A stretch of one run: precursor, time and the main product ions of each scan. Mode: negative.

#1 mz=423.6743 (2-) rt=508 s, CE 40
mz,intensity
227.2012,100
196.0372,7
140.0108,4
78.9578,11

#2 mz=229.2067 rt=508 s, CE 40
mz,intensity
229.2078,100
221.2001,16
221.1754,24
188.9953,12
182.9866,14
112.9844,19
112.8919,11
92.9944,11
69.0593,8
67.9604,7

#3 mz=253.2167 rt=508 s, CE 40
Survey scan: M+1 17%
mz,intensity
253.2172,100
232.9843,1

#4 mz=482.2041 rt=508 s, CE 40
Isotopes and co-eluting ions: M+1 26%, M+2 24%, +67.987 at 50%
mz,intensity
424.3063,4
424.2466,47
381.2045,25
228.2045,4
227.2010,100
227.1749,4
218.8297,4
218.8088,7
218.7887,6
196.0374,7
152.9948,72
140.0108,6
96.9685,4
78.9578,52

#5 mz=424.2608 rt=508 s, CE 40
mz,intensity
228.2042,3
227.2015,100
196.0373,9
140.0107,5
78.9578,14

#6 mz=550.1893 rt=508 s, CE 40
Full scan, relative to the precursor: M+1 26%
mz,intensity
550.1867,76
514.1632,12
482.2088,20
253.2168,41
227.2006,29
196.8938,30
180.8997,12
179.8913,18
178.8834,18
152.9946,94
141.9594,17
115.9193,12
99.9247,15
78.9578,100

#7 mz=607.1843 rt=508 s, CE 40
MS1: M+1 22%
mz,intensity
503.2064,10
457.2854,8
441.2271,8
351.9887,76
326.0094,12
307.9995,100
307.9630,12
233.9617,18
224.8312,14
194.9152,9
168.2117,8
152.9940,10
78.9579,99

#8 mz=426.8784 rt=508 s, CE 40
mz,intensity
230.2101,5
229.2074,100
228.2047,71
227.2013,78
218.7892,3
198.0413,6
197.0409,5
196.0373,9
142.0152,2
140.0106,7
80.9621,4
78.9578,27

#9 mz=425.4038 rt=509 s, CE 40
mz,intensity
229.2073,3
228.2047,100
227.2012,42
197.0403,3
196.0373,9
140.0106,6
78.9578,17

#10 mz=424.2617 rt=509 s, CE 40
mz,intensity
228.2047,4
227.2014,100
196.0372,9
140.0107,4
78.9578,13

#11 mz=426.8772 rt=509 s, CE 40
mz,intensity
230.2098,6
229.2075,100
228.2048,70
227.2014,77
198.0417,7
197.0408,5
196.0373,8
142.0150,2
140.0107,6
80.9621,6
78.9578,28

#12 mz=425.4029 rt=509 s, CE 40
mz,intensity
229.2070,3
228.2048,100
227.2012,42
197.0409,3
196.0373,8
140.0106,4
78.9578,17

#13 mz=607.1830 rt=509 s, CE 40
mz,intensity
381.4374,11
377.0388,13
351.9893,64
307.9981,100
233.9611,21
231.9962,11
231.9504,10
217.7898,13
217.7623,13
208.9289,17
152.9942,19
78.9577,77
67.9794,10

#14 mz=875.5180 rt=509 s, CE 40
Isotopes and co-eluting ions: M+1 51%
mz,intensity
451.2646,2
450.2625,53
425.2501,2
424.2469,49
254.2204,3
253.2172,100
228.2044,2
227.2012,62
214.0480,3
196.0372,6
140.0109,4
78.9578,12

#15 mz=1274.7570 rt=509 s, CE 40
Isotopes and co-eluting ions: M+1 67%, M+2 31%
mz,intensity
695.9605,2
425.2520,3
424.2469,98
228.2043,3
227.2011,100
196.0373,8
140.0107,4

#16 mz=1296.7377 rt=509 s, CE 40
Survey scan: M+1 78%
mz,intensity
872.4795,4
871.4844,41
425.2510,3
424.2468,48
228.2046,3
227.2012,100
217.9105,4
217.8838,5
196.0372,10
140.0107,4

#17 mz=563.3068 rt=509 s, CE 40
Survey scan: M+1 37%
mz,intensity
563.3109,70
546.2874,10
520.2690,5
369.3481,5
292.0616,6
254.2198,6
253.2170,96
227.2020,14
152.9950,100
116.9273,17
106.8595,4
96.9683,4
92.9946,4
78.9578,41

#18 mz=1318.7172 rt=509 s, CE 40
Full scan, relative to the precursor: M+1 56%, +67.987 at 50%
mz,intensity
872.4846,3
871.4849,31
425.2487,3
424.2468,69
228.2040,4
227.2012,100
214.0483,3
196.0373,9
140.0108,4

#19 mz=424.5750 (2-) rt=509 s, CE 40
mz,intensity
228.2045,6
227.2014,100
196.0372,9
140.0106,4
78.9578,9

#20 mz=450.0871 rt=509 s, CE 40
mz,intensity
254.2203,3
253.2175,100
214.0479,2
78.9578,3

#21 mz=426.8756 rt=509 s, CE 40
mz,intensity
230.2094,6
229.2074,100
228.2046,72
227.2012,77
217.9563,6
198.0414,6
197.0406,5
196.0373,8
142.0150,3
140.0105,6
80.9621,5
78.9578,27

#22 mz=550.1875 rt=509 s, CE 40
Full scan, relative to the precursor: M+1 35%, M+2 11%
mz,intensity
550.1866,94
514.1670,12
253.2166,37
235.9183,11
196.8940,33
180.8994,10
179.8912,26
178.8833,21
152.9947,82
141.9587,17
115.9196,13
114.9479,12
99.9246,17
78.9578,100

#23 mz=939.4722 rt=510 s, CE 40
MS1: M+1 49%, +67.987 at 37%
mz,intensity
871.4908,5
492.2363,9
425.2523,2
424.2467,57
228.2054,2
227.2012,100
196.0372,10
140.0109,5
78.9577,17

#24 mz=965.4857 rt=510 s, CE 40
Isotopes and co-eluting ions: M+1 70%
mz,intensity
897.4973,15
518.2510,7
495.9183,4
492.2331,6
450.2617,48
424.3081,6
424.2480,45
280.0880,4
253.2172,100
228.2041,4
227.2013,73
196.0351,9
140.0101,4
78.9578,23

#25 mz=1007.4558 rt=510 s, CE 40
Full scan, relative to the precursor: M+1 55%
mz,intensity
871.4885,7
674.4438,4
492.2336,17
480.0526,3
424.2463,47
373.6976,3
228.2052,4
227.2011,100
227.1751,4
224.8480,4
224.8258,4
196.0374,10
140.0110,6
78.9578,12

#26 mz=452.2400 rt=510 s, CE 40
mz,intensity
256.2275,2
255.2234,100
254.2206,60
253.2172,62
227.2009,4
214.0477,2
140.0105,2
78.9577,7

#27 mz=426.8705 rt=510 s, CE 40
mz,intensity
230.2098,6
229.2074,100
228.2047,69
227.2013,79
218.8326,3
198.0417,7
197.0412,5
196.0371,9
142.0147,2
140.0106,6
80.9621,6
78.9578,27

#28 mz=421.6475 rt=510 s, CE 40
mz,intensity
400.9890,7
334.9939,6
254.2216,13
253.2174,100
240.0102,7
227.2016,13
225.1860,25
218.8337,17
218.7967,23
152.9943,31
145.8631,5
110.9832,7
96.9687,11
78.9577,26

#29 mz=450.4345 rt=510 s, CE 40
mz,intensity
254.2205,7
253.2177,100
214.0479,2
78.9578,3

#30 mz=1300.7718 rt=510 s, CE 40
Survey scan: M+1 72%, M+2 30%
mz,intensity
450.2622,58
425.2507,4
424.2467,92
424.1787,3
253.2481,2
253.2170,70
228.2041,3
227.2011,100
218.1744,14
214.0485,3
196.0368,9
140.0109,4

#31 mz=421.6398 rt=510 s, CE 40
mz,intensity
339.7286,6
264.9891,8
254.2211,8
253.2169,100
227.2016,8
225.1859,19
218.1912,21
218.1643,43
207.0796,5
152.9951,25
118.0912,6
110.9841,8
96.9684,9
78.9576,32

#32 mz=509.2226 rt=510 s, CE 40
mz,intensity
509.2167,16
424.2469,26
408.2223,21
254.2206,10
253.2166,8
227.2012,62
224.8376,11
224.8145,8
218.1982,9
218.1610,22
153.9980,12
152.9946,100
78.9579,64
61.9871,26

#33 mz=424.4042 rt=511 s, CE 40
mz,intensity
228.2048,4
227.2014,100
196.0373,9
140.0107,4
78.9578,13

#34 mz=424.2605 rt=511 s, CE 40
mz,intensity
228.2047,4
227.2014,100
196.0373,8
140.0106,4
78.9578,13

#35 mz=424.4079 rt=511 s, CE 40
mz,intensity
228.2048,5
227.2018,100
196.0373,9
140.0107,4
78.9578,11

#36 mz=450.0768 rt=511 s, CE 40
mz,intensity
254.2206,3
253.2175,100
214.0478,2
78.9578,3

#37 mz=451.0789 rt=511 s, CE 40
mz,intensity
254.2206,37
253.2177,100
214.0480,3
140.0106,2
78.9578,5

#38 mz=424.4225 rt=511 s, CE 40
mz,intensity
228.2044,7
227.2014,100
214.0479,2
196.0373,9
140.0105,4
78.9578,13

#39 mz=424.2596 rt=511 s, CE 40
mz,intensity
228.2047,4
227.2014,100
218.0853,2
196.0374,9
140.0108,4
78.9578,15

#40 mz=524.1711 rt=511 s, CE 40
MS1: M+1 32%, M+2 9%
mz,intensity
524.1718,85
506.1584,12
488.1508,18
381.2041,11
227.2013,34
196.8942,30
179.8912,23
178.8832,23
152.9947,67
141.9592,17
115.9196,14
114.9481,9
99.9245,14
78.9578,100

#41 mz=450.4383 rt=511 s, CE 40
mz,intensity
254.2205,6
253.2175,100
214.0479,2
78.9578,3

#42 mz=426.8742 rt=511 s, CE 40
mz,intensity
230.2091,5
229.2073,100
228.2047,72
227.2012,77
218.8221,6
198.0422,7
197.0406,5
196.0375,7
142.0150,3
140.0105,7
80.9621,6
78.9578,27

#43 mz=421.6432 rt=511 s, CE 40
mz,intensity
312.9899,7
254.2204,7
253.2170,100
227.2014,8
225.1864,22
214.2114,6
214.0956,6
201.2009,7
167.8642,6
152.9948,28
96.9685,8
78.9579,30

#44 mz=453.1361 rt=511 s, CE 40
mz,intensity
256.2261,63
255.2235,69
254.2206,100
253.2171,39
248.9592,5
228.2039,3
227.2006,3
225.1854,4
218.8216,2
218.8009,3
216.0514,3
180.9715,3
112.9844,15
78.9578,8

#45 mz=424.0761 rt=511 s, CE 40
mz,intensity
228.2045,2
227.2013,100
196.0373,8
140.0105,4
78.9578,13

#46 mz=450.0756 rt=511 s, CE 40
mz,intensity
254.2204,5
253.2174,100
214.0479,2
78.9578,3

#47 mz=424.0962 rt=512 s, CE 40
mz,intensity
228.2046,42
227.2015,100
196.0372,10
140.0106,6
78.9578,15

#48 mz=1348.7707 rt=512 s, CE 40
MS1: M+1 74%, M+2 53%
mz,intensity
923.5163,19
898.5001,3
897.5026,27
896.9423,2
696.7238,2
450.2621,33
424.2469,16
254.2218,5
253.2169,100
228.2057,3
227.2010,41
214.0485,2
196.0368,4
140.0103,3

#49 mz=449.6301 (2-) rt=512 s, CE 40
mz,intensity
253.2172,100
78.9578,4

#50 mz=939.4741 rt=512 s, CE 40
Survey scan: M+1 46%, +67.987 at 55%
mz,intensity
871.4881,8
492.2324,7
450.2657,5
424.2471,53
280.8947,3
253.2169,6
227.2212,2
227.2011,100
211.9785,4
196.0372,11
159.8304,3
152.9949,3
78.9578,12

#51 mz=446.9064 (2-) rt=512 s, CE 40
mz,intensity
777.9147,14
623.3309,13
577.7393,12
310.9321,22
242.9436,46
224.8326,16
218.6224,31
218.5840,39
196.0374,17
178.0942,14
177.0915,14
174.9551,100
146.9603,33
78.9579,24

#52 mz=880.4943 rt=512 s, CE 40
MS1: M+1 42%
mz,intensity
455.2409,73
399.8389,6
306.9253,5
283.8098,6
227.2010,100
218.8387,9
218.8170,16
218.7961,18
218.7771,10
201.9653,6
152.9946,14
78.9578,6

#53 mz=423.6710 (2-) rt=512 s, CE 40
mz,intensity
227.2013,100
196.0375,9
140.0106,4
78.9578,6

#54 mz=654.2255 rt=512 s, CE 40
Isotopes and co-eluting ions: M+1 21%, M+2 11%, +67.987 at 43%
mz,intensity
518.2504,17
451.2646,3
450.2620,43
254.2207,4
253.2484,3
253.2170,100
253.1858,4
196.0382,3
112.9843,12
78.9578,8

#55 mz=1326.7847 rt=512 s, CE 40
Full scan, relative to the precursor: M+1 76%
mz,intensity
992.0079,3
950.8263,3
696.2763,6
451.2648,4
450.2624,89
424.2467,33
253.2172,100
227.2014,33
196.0365,5

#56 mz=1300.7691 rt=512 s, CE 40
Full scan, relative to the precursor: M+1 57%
mz,intensity
741.5894,7
450.2618,49
424.2460,100
325.0184,6
253.2168,76
227.2010,90
218.8344,8
218.8055,21
218.7841,21
218.7650,7
196.0380,13
187.8936,6

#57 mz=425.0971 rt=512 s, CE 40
mz,intensity
228.2046,51
227.2014,100
214.0484,2
196.0373,11
140.0107,6
78.9578,17

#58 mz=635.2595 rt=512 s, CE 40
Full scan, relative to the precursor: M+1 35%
mz,intensity
635.2623,30
514.3527,5
463.8129,6
417.3144,11
407.2216,9
253.2186,7
199.1449,6
171.0055,37
152.9947,71
96.9686,12
78.9578,100
58.0287,11

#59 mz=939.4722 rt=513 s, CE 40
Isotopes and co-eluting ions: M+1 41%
mz,intensity
871.4962,7
697.0419,12
492.2347,9
425.2481,5
424.2477,48
369.2688,5
331.1610,5
313.0609,4
284.8116,5
253.2177,9
227.2011,100
196.0376,12
95.9172,5
78.9576,17

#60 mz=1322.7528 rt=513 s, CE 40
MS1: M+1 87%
mz,intensity
1277.8564,8
897.5006,42
871.4894,20
450.2637,26
424.2476,40
293.3559,7
253.2170,59
227.2012,100
224.8443,9
196.0370,7

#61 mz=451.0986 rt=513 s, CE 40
mz,intensity
254.2206,71
253.2174,100
214.0480,3
140.0105,3
78.9578,5

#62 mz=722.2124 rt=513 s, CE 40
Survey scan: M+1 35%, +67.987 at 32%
mz,intensity
672.5230,4
518.2502,31
456.7143,4
450.2634,36
345.7162,3
253.2173,100
248.1495,3
221.2607,8
213.0944,3
187.9306,4
180.9716,4
161.0744,3
112.9843,29
78.9576,5

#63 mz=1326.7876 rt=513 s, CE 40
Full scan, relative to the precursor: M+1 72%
mz,intensity
892.0142,5
692.7977,5
502.3941,5
450.2626,67
424.2486,32
407.0869,6
253.2169,100
227.2013,30
218.8411,14
218.8147,32
210.8453,5
132.1363,5
115.9193,5

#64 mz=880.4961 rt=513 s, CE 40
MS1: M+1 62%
mz,intensity
751.1967,12
696.7275,14
455.2404,96
227.2005,100
224.8256,15
152.9946,16
78.9576,12

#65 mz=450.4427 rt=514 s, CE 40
mz,intensity
254.2203,9
253.2175,100
214.0482,3
78.9578,3

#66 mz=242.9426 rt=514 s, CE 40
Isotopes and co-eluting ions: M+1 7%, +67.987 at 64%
mz,intensity
218.0268,13
217.9993,10
174.9552,100
160.9760,5
146.9601,76
118.9650,19

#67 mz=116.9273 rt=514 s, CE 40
mz,intensity
116.9276,100
100.9247,4
99.9246,19

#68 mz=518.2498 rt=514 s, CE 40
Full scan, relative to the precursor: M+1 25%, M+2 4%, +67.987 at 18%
mz,intensity
518.2455,2
450.2625,45
253.2173,100
214.0476,2
78.9578,4

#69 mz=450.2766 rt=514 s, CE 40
mz,intensity
254.2206,4
253.2174,100
218.1010,2
214.0480,2
78.9578,4

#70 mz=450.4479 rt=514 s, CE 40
mz,intensity
254.2207,7
253.2175,100
217.9848,3
214.0477,2
78.9579,4

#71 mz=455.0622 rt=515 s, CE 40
mz,intensity
228.2051,2
227.2014,100
227.0324,3
218.0294,3
152.9949,12
78.9577,5

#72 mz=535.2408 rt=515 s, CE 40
mz,intensity
450.2597,10
381.2059,8
307.0699,13
253.2170,47
227.2013,57
218.1267,11
218.0997,41
152.9948,100
89.0313,4
83.0263,4
78.9578,48
61.9873,19
58.0866,5
53.0031,4

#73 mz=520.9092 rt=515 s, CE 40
mz,intensity
452.2684,53
450.2638,9
316.9484,14
255.2233,57
254.2207,45
253.2171,73
248.9600,46
227.2013,24
217.7971,32
217.7704,15
180.9728,17
152.9949,18
112.9844,100
78.9578,24

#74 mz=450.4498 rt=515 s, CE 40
mz,intensity
254.2206,5
253.2174,100
214.0478,2
78.9578,4

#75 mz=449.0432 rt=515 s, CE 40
mz,intensity
253.2176,100
214.0479,2
78.9579,3

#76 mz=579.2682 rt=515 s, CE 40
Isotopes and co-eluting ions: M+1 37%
mz,intensity
526.3719,6
381.2041,35
253.2148,6
227.1998,9
196.0373,7
167.8144,6
164.9259,5
152.9948,100
102.9557,13
96.9682,10
78.9578,69
56.0505,5

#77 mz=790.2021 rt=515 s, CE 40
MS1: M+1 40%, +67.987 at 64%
mz,intensity
571.1449,12
518.2515,46
450.2654,29
371.1490,11
253.2174,100
248.9580,14
224.8365,17
112.9842,60

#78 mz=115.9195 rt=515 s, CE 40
mz,intensity
115.9197,100
100.9248,1
99.9246,31

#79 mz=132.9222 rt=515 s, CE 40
mz,intensity
132.9223,12
117.9171,7
116.9195,9
115.9196,100
100.9323,5

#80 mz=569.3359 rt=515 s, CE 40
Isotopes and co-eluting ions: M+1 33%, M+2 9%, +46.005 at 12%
mz,intensity
569.3443,16
254.2214,3
253.2173,100
253.1861,2
221.8192,6
152.9949,15
96.9683,3
78.9579,10

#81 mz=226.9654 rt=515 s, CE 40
mz,intensity
186.9951,5
178.9930,5
162.9975,7
158.9775,100
152.9943,6
142.9908,7
130.9825,84
114.9873,15
102.9874,15
94.0561,4
92.9944,4
86.9924,13
70.9976,7

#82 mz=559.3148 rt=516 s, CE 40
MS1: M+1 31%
mz,intensity
559.3162,43
492.2277,3
424.2497,8
331.1087,4
228.2025,2
227.2012,100
218.0438,4
218.0183,22
196.0401,4
152.9946,33
78.9578,28

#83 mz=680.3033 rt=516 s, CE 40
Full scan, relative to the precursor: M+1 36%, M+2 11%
mz,intensity
544.2660,51
526.2536,27
290.0418,13
253.2161,23
224.8462,13
224.8246,15
192.9875,31
152.9951,87
78.9578,100
73.0301,13

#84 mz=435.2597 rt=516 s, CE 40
mz,intensity
435.2542,19
269.2145,6
268.2391,5
267.2327,100
248.0194,3
241.2166,22
227.2012,19
224.8172,4
167.0106,6
110.9843,5
78.9581,9
59.0129,5

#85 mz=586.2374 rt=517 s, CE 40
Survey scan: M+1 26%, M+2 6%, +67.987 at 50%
mz,intensity
551.5065,2
518.2482,17
450.2628,51
295.9226,2
265.7011,2
254.2208,6
253.2171,100
227.2004,5
214.0493,2
196.0373,4
152.9950,6
78.9579,13

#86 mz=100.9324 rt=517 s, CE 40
mz,intensity
100.9323,100
85.9997,4
83.9299,1

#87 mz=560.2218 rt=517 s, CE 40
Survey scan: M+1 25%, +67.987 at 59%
mz,intensity
492.2313,18
424.2468,46
267.2343,5
228.2046,34
227.2011,100
224.8499,5
224.8269,6
217.9419,4
217.8996,13
217.8615,5
196.0374,13
152.9947,33
140.0113,4
78.9578,32

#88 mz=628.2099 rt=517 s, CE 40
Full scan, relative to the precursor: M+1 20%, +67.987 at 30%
mz,intensity
492.2331,21
424.2478,40
227.2014,100
224.2546,9
196.0381,11
152.9950,18
85.9745,9
78.9578,24

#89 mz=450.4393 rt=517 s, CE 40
mz,intensity
254.2204,5
253.2175,100
214.0477,2
196.0373,3
140.0107,2
78.9578,6

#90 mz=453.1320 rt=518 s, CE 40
mz,intensity
316.9469,4
305.1035,2
256.2261,9
255.2236,11
254.2210,15
253.2171,5
248.9601,36
228.2048,38
227.2015,20
225.1851,8
180.9722,22
152.9953,9
112.9844,100
78.9577,10

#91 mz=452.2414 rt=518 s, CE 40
mz,intensity
452.2459,36
255.2233,43
254.2204,25
253.2171,25
248.9603,6
228.2046,3
227.2012,100
224.0318,4
218.1142,5
218.0868,3
180.9720,3
152.9947,12
112.9844,14
78.9578,12

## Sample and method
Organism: Edwardsiella tarda
Mass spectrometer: Agilent 6470A
Preparation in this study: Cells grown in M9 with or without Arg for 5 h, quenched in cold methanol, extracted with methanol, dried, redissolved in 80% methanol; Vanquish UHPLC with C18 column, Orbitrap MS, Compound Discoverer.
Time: 5 h
Strain: ATCC 15947
Medium: M9 minimal medium
Material: Bacterial cells
Treatment: exogenous L-arginine
Study: Impact of Exogenous Arginine Addition on the Bacterial Metabolome
